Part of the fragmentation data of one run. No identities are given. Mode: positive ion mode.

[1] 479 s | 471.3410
99.054[2]
107.093[2]
109.106[2]
151.081[3]
174.069[2]
189.126[3]
214.094[2]
215.100[2]
225.132[2]
267.122[2]
321.273[28]
322.279[9]
335.183[2]
471.341[100]

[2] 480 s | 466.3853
123.080[3]
151.007[4]
151.077[100]
152.081[17]
191.105[10]
321.272[7]

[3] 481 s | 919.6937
133.082[7]
135.011[6]
191.133[5]
192.134[4]
205.151[4]
323.193[6]
375.122[4]
451.309[4]
463.293[5]
468.327[4]
470.336[41]
471.339[100]
472.347[42]
473.349[10]

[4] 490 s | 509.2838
108.093[4]
131.084[5]
137.062[3]
197.083[6]
203.033[4]
209.080[5]
222.124[3]
251.092[3]
253.191[3]
272.089[4]
352.279[3]
373.225[10]
452.239[4]
509.287[100]

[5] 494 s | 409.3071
93.074[18]
107.089[10]
145.108[9]
151.078[100]
152.083[20]
165.098[10]
174.913[8]
177.099[8]
189.095[12]
190.968[10]
191.105[26]
199.112[7]
203.176[8]
335.193[7]

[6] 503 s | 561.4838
95.089[54]
97.106[54]
109.105[63]
119.089[41]
133.103[86]
135.119[48]
147.120[69]
149.134[49]
161.134[59]
163.151[53]
175.149[60]
179.144[50]
245.225[100]
263.237[63]

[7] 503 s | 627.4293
325.210[100]
326.216[17]
349.210[20]
350.211[3]
627.425[4]

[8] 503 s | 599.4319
319.192[20]
321.086[5]
325.210[4]
337.204[100]
338.208[20]
355.215[15]
356.215[5]

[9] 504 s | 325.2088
95.091[16]
96.095[11]
122.110[13]
148.007[10]
184.208[26]
186.220[100]
187.226[14]

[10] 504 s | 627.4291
311.285[3]
321.225[3]
325.208[100]
326.214[18]
327.216[4]
349.213[13]
606.465[3]

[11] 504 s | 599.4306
119.090[3]
123.045[4]
229.050[3]
297.136[3]
309.092[3]
319.193[31]
321.093[4]
323.142[3]
325.220[4]
337.204[100]
338.205[21]
339.215[5]
355.215[17]
464.283[3]

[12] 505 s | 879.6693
133.086[3]
147.104[4]
191.129[5]
319.193[26]
320.203[7]
337.161[4]
337.203[100]
338.211[18]
339.207[5]
355.217[28]
357.221[4]
379.277[3]
599.423[7]
600.434[5]

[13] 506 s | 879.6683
103.080[6]
133.092[9]
145.089[6]
147.107[10]
175.144[5]
177.111[5]
208.111[5]
237.112[9]
319.194[36]
320.195[9]
337.205[100]
338.206[25]
355.212[18]
599.423[9]

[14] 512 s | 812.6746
131.112[7]
133.086[32]
147.102[13]
177.113[13]
184.078[22]
189.143[7]
191.131[29]
315.178[7]
317.180[10]
325.207[9]
359.212[9]
485.357[100]
486.356[27]
665.405[8]

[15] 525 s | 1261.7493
186.082[5]
204.088[19]
366.142[100]
367.144[26]
427.335[5]
572.510[4]
615.411[4]

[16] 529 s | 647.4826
213.111[3]
333.236[10]
337.234[100]
338.194[4]
338.237[13]
647.490[11]

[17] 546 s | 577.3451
85.107[4]
103.041[3]
103.081[3]
161.043[3]
163.104[4]
198.765[3]
223.174[4]
240.928[4]
257.083[5]
305.092[3]
327.175[3]
398.872[5]
547.382[3]
577.352[100]

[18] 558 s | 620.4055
103.017[54]
117.098[44]
133.090[100]
189.058[42]
273.158[46]
345.246[39]
353.136[44]
397.372[39]
465.144[39]
484.002[39]
504.419[42]
549.188[39]
617.479[38]

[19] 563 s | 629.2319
95.091[6]
123.045[5]
135.122[7]
195.064[5]
273.053[5]
284.998[4]
321.082[4]
331.101[100]
332.105[9]
333.115[5]
343.101[51]
344.104[11]
439.235[4]
505.287[4]

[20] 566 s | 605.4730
97.072[6]
193.080[6]
262.855[6]
307.223[8]
308.908[5]
309.120[42]
309.177[6]
310.123[6]
321.128[10]
377.210[6]
442.758[6]
470.379[7]
603.428[6]
605.476[100]

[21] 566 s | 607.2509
142.938[5]
151.075[5]
181.123[5]
184.890[6]
226.952[5]
278.130[5]
283.116[5]
307.223[32]
308.218[5]
309.120[12]
321.246[5]
409.306[5]
541.133[5]
605.473[100]

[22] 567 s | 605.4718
133.090[3]
142.941[4]
184.115[3]
277.138[4]
307.223[56]
308.216[9]
309.122[12]
310.124[3]
321.238[25]
322.245[5]
327.136[3]
469.370[4]
603.485[3]
605.474[100]

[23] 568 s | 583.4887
95.093[4]
97.107[4]
109.109[5]
121.103[8]
137.098[5]
147.122[4]
153.127[4]
159.125[4]
163.151[6]
217.196[5]
235.205[13]
253.210[6]
299.138[100]
300.142[17]

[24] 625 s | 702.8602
157.119[10]
186.123[5]
191.129[8]
226.953[100]
251.128[6]
259.053[5]
294.937[8]
323.148[5]
333.211[5]
362.925[11]
430.912[16]
431.276[6]
447.297[11]
621.417[7]

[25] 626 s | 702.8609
135.005[11]
149.018[6]
158.965[18]
226.953[100]
227.955[9]
233.184[7]
291.225[6]
294.944[9]
296.990[8]
362.923[24]
430.905[12]
447.281[12]
505.342[7]
679.456[6]

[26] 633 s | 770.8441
135.007[18]
158.968[8]
165.091[10]
176.028[7]
176.064[7]
177.115[14]
191.134[7]
226.952[100]
245.143[7]
294.941[14]
332.944[10]
362.928[30]
430.914[13]
433.991[7]

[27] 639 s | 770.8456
133.087[10]
175.138[6]
177.112[6]
199.091[7]
226.951[100]
237.114[7]
239.130[8]
257.135[10]
298.967[7]
362.926[29]
430.873[6]
430.917[20]
461.273[5]
563.389[6]

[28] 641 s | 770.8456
90.981[7]
135.005[6]
158.968[8]
159.142[8]
179.115[8]
191.128[7]
226.954[100]
227.125[6]
227.958[6]
299.052[6]
362.927[25]
423.273[7]
430.912[27]
498.188[6]

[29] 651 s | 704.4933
226.953[100]
233.170[10]
294.936[13]
362.928[61]
430.911[50]
447.295[8]
471.345[13]
497.357[27]
498.362[11]
498.901[10]
565.342[11]
566.348[10]
701.573[13]
702.369[9]

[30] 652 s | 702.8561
117.095[5]
158.967[15]
195.101[5]
226.951[100]
275.132[3]
294.939[6]
322.189[5]
362.929[9]
430.912[3]
497.354[22]
498.355[6]
671.387[6]
699.645[3]

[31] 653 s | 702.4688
117.094[6]
186.121[6]
215.148[6]
226.952[100]
227.950[8]
233.181[9]
255.155[5]
294.938[10]
362.926[72]
430.914[35]
447.288[7]
497.235[5]
498.894[11]
505.324[8]

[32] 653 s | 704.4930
186.127[9]
226.951[100]
227.962[11]
230.146[9]
255.164[11]
294.937[17]
362.928[70]
367.176[9]
409.260[16]
430.910[55]
432.921[8]
498.915[15]
701.563[8]
702.487[9]

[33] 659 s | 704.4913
157.124[6]
158.966[6]
193.151[6]
226.952[100]
233.960[6]
234.183[7]
255.158[7]
294.939[17]
362.925[36]
430.914[45]
431.920[6]
468.329[5]
566.889[5]
567.311[8]

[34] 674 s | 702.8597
90.984[5]
135.005[8]
158.951[7]
158.967[10]
193.088[7]
226.953[100]
294.935[11]
298.971[5]
306.206[6]
361.017[6]
362.928[20]
369.189[5]
430.917[7]
637.480[12]

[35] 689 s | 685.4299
149.071[6]
164.088[7]
226.942[16]
237.109[13]
239.159[6]
254.142[7]
305.176[6]
341.233[8]
343.166[7]
361.126[7]
421.161[6]
619.451[7]
682.571[6]
685.431[100]

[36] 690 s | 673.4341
123.044[5]
135.006[5]
153.093[6]
176.062[8]
183.103[5]
200.951[10]
325.214[9]
327.174[6]
343.163[7]
351.178[5]
571.509[7]
605.445[100]
606.448[28]
607.447[14]

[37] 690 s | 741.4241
135.006[11]
205.049[6]
226.954[10]
251.116[6]
268.962[6]
270.978[9]
325.206[9]
336.927[7]
341.153[6]
473.229[10]
605.351[8]
605.445[100]
606.448[33]
613.521[6]

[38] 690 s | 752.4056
158.967[11]
189.152[8]
197.076[7]
226.945[16]
277.100[8]
341.010[7]
343.008[9]
343.226[8]
350.186[7]
709.374[100]
710.274[7]
710.374[48]
711.377[60]
712.385[16]

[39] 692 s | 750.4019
135.006[7]
159.137[6]
177.113[7]
192.128[6]
226.947[16]
270.975[12]
333.052[6]
413.058[6]
430.915[6]
618.440[6]
709.371[100]
710.372[25]
711.392[47]
712.370[7]

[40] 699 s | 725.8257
99.087[10]
137.065[9]
181.094[10]
270.975[12]
271.982[9]
325.162[9]
383.195[8]
385.260[8]
389.241[8]
438.787[10]
685.428[100]
686.432[56]
687.447[14]
725.831[11]

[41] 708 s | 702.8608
127.114[5]
135.002[10]
156.988[6]
158.967[12]
219.163[5]
226.952[100]
228.958[5]
237.105[10]
298.025[7]
298.960[8]
345.161[6]
362.931[11]
637.411[6]
639.486[6]

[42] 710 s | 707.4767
158.967[6]
162.057[5]
226.950[16]
230.988[5]
251.124[10]
298.029[10]
305.134[6]
325.024[6]
337.276[7]
607.377[9]
639.492[100]
640.423[5]
640.494[34]
641.502[10]

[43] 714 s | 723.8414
102.066[7]
157.128[9]
175.130[8]
179.111[7]
200.147[7]
226.951[24]
317.108[7]
365.193[9]
447.298[7]
496.818[7]
587.552[8]
680.478[7]
685.433[100]
686.434[22]

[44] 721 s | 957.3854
90.982[5]
158.966[18]
226.952[100]
227.954[5]
235.129[5]
237.114[6]
291.118[9]
293.136[17]
293.172[19]
294.937[14]
295.155[47]
296.155[9]
362.930[5]
685.435[16]

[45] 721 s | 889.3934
90.982[8]
102.051[5]
158.965[51]
226.953[100]
227.953[6]
229.068[8]
231.107[5]
270.978[11]
347.106[5]
362.922[7]
479.201[6]
530.976[5]
685.435[7]
686.444[6]

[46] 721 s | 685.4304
685.435[100]

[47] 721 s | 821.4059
100.080[5]
123.045[5]
135.005[5]
171.005[5]
226.952[13]
235.034[6]
237.121[5]
270.980[5]
271.120[5]
282.183[5]
430.960[5]
685.437[100]
686.445[51]
687.445[15]

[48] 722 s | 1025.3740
158.964[13]
226.952[100]
227.947[4]
237.111[8]
361.200[8]
361.238[5]
362.221[5]
362.924[23]
363.160[6]
365.147[11]
365.202[11]
367.171[21]
367.212[12]
565.203[5]

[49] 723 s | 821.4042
132.099[7]
156.106[5]
158.962[5]
195.107[6]
213.107[6]
226.948[12]
244.111[5]
363.253[5]
379.182[5]
509.991[5]
619.470[5]
685.434[100]
686.437[36]
687.448[10]

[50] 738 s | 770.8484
90.985[6]
132.993[8]
137.061[5]
158.968[12]
175.035[8]
226.851[5]
226.951[100]
261.081[6]
269.141[11]
309.071[6]
362.929[45]
430.926[6]
457.318[6]
701.518[6]

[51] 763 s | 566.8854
90.981[11]
150.072[7]
158.967[78]
162.051[8]
184.981[7]
226.954[100]
227.951[7]
279.115[7]
282.284[7]
295.118[7]
316.927[8]
396.216[7]
455.229[7]
564.353[7]

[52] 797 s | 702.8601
90.981[4]
158.965[14]
226.951[100]
227.954[4]
294.940[5]
362.923[19]
430.912[7]

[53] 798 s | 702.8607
158.965[13]
226.951[100]
227.953[4]
294.940[7]
362.924[14]
430.917[6]

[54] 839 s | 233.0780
125.016[5]
130.911[9]
150.917[18]
165.873[5]
165.924[6]
168.927[26]
170.921[5]
176.979[6]
186.936[51]
202.949[11]
204.947[100]
205.850[5]
206.944[9]
227.968[6]

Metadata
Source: Mus musculus
MS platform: maXis 4G
Preparation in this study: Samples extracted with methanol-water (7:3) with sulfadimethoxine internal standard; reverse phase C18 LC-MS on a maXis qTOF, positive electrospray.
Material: feces
Time: time point 2
Treatment: glycocholic acid gavage
Extract: methanol-water (7:3)
Project: Bile acids gavage experiment
